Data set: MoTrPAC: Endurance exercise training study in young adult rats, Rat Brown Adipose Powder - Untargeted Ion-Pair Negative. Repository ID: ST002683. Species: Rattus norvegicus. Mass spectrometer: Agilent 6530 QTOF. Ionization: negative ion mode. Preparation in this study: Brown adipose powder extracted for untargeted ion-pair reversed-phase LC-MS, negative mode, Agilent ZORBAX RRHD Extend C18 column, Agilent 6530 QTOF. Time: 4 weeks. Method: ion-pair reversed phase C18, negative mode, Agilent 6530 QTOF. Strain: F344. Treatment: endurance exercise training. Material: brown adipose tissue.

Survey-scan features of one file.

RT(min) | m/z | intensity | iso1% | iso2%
0.26 | 980.017 | 5.8e5 | 23 | 4
0.26 | 982.991 | 1.1e5 | - | -
0.26 | 955.971 | 4.2e4 | - | -
0.26 | 966.000 | 1.8e4 | - | -
0.30 | 59.015 | 2.1e4 | - | -
0.30 | 310.203 | 1.6e4 | 21 | -
1.03 | 911.037 | 1.9e4 | - | -
1.08 | 479.013 | 4.8e4 | - | -
1.08 | 494.988 | 2.0e4 | - | -
1.08 | 1155.934 | 1.4e4 | - | -
1.09 | 59.018 | 6.9e4 | - | -
1.09 | 1090.909 | 2.9e4 | 33 | 27
1.11 | 141.025 | 3.7e5 | 5 | 1
1.11 | 157.000 | 1.0e5 | 6 | 8
1.11 | 991.928 | 2.1e4 | - | -
1.11 | 1188.891 | 1.6e4 | - | -
1.11 | 926.891 | 1.4e4 | - | -
1.11 | 1089.914 | 1.4e4 | - | -
1.13 | 697.090 | 1.7e4 | - | -
1.13 | 877.079 | 1.4e4 | - | -
1.21 | 220.119 | 1.2e5 | - | -
1.21 | 146.082 | 4.5e4 | - | -
1.21 | 179.056 | 3.3e4 | - | -
1.21 | 239.077 | 1.3e4 | - | -
1.23 | 145.062 | 8.0e4 | - | -
1.23 | 285.113 | 5.3e4 | - | -
1.23 | 316.117 | 3.8e4 | - | -
1.23 | 667.230 | 2.7e4 | - | -
1.23 | 214.049 | 2.4e4 | - | -
1.23 | 104.036 | 2.3e4 | - | -
1.23 | 242.080 | 1.8e4 | - | -
1.23 | 500.168 | 1.5e4 | - | -
1.23 | 131.047 | 1.4e4 | - | -
1.23 | 402.165 | 1.4e4 | - | -
1.24 | 410.128 | 1.5e5 | - | -
1.24 | 381.111 | 1.1e5 | 16 | -
1.24 | 660.157 | 8.5e4 | 23 | 22
1.24 | 785.171 | 6.1e4 | 25 | 25
1.24 | 910.186 | 5.0e4 | 26 | 35
1.24 | 1035.200 | 4.1e4 | 35 | 37
1.24 | 1042.273 | 2.3e4 | - | -
1.24 | 1167.287 | 1.9e4 | - | -
1.24 | 535.142 | 1.8e4 | 26 | -
1.24 | 412.127 | 1.5e4 | - | -
1.26 | 749.081 | 1.9e5 | 21 | 32
1.26 | 624.067 | 1.5e5 | 18 | 24
1.26 | 999.110 | 1.5e5 | 30 | 43
1.26 | 1124.124 | 1.3e5 | 37 | 48
1.26 | 631.138 | 6.0e4 | - | -
1.26 | 756.152 | 5.4e4 | - | -
1.26 | 1131.195 | 5.1e4 | - | -
1.26 | 881.165 | 5.0e4 | - | -
1.26 | 79.958 | 4.6e4 | - | -
1.26 | 1006.180 | 4.4e4 | - | -
1.26 | 1160.214 | 3.7e4 | 39 | 48
1.26 | 1133.194 | 2.1e4 | 41 | 23
1.26 | 839.121 | 1.7e4 | - | -
1.26 | 964.136 | 1.6e4 | - | -
1.26 | 1008.180 | 1.6e4 | - | -
1.26 | 589.093 | 1.5e4 | - | -
1.26 | 883.163 | 1.4e4 | - | -
1.28 | 124.008 | 4.9e5 | 3 | 4
1.28 | 249.023 | 3.2e5 | 7 | 9
1.28 | 499.052 | 2.3e5 | 13 | 20
1.28 | 874.096 | 2.0e5 | 28 | 39
1.28 | 374.037 | 2.3e4 | 13 | 16
1.28 | 991.174 | 1.7e4 | 28 | 47
1.28 | 616.130 | 1.6e4 | 15 | 19
1.28 | 741.146 | 1.6e4 | 21 | 25
1.28 | 866.160 | 1.5e4 | 31 | 43
1.28 | 1116.189 | 1.4e4 | 34 | -
1.29 | 880.150 | 1.0e5 | - | -
1.29 | 755.135 | 9.2e4 | - | -
1.29 | 1005.164 | 6.0e4 | - | -
1.29 | 1130.178 | 4.0e4 | - | -
1.29 | 1137.246 | 1.7e4 | - | -
1.31 | 505.107 | 1.4e5 | - | -
1.31 | 630.121 | 1.4e5 | - | -
1.31 | 636.176 | 1.0e5 | 28 | -
1.31 | 886.205 | 7.6e4 | 38 | -
1.31 | 892.260 | 4.3e4 | - | -
1.31 | 761.190 | 3.8e4 | - | -
1.31 | 364.093 | 3.6e4 | 18 | -
1.31 | 380.092 | 3.0e4 | - | -
1.31 | 1011.219 | 2.5e4 | 71 | -
1.31 | 507.107 | 1.9e4 | - | -
1.31 | 762.205 | 1.9e4 | - | -
1.31 | 466.124 | 1.7e4 | 16 | -
1.33 | 511.162 | 5.8e4 | 18 | 13
1.33 | 367.106 | 2.8e4 | - | -
1.33 | 708.222 | 1.9e4 | - | -
1.33 | 767.244 | 1.4e4 | - | -
1.34 | 452.139 | 7.3e4 | 18 | 13
1.34 | 88.042 | 5.4e4 | 4 | -
1.34 | 130.063 | 5.2e4 | 4 | -
1.34 | 397.117 | 4.0e4 | - | -
1.34 | 851.402 | 3.2e4 | - | -
1.34 | 427.128 | 2.9e4 | 17 | -
1.34 | 589.263 | 2.3e4 | - | -
1.34 | 595.318 | 2.1e4 | - | -
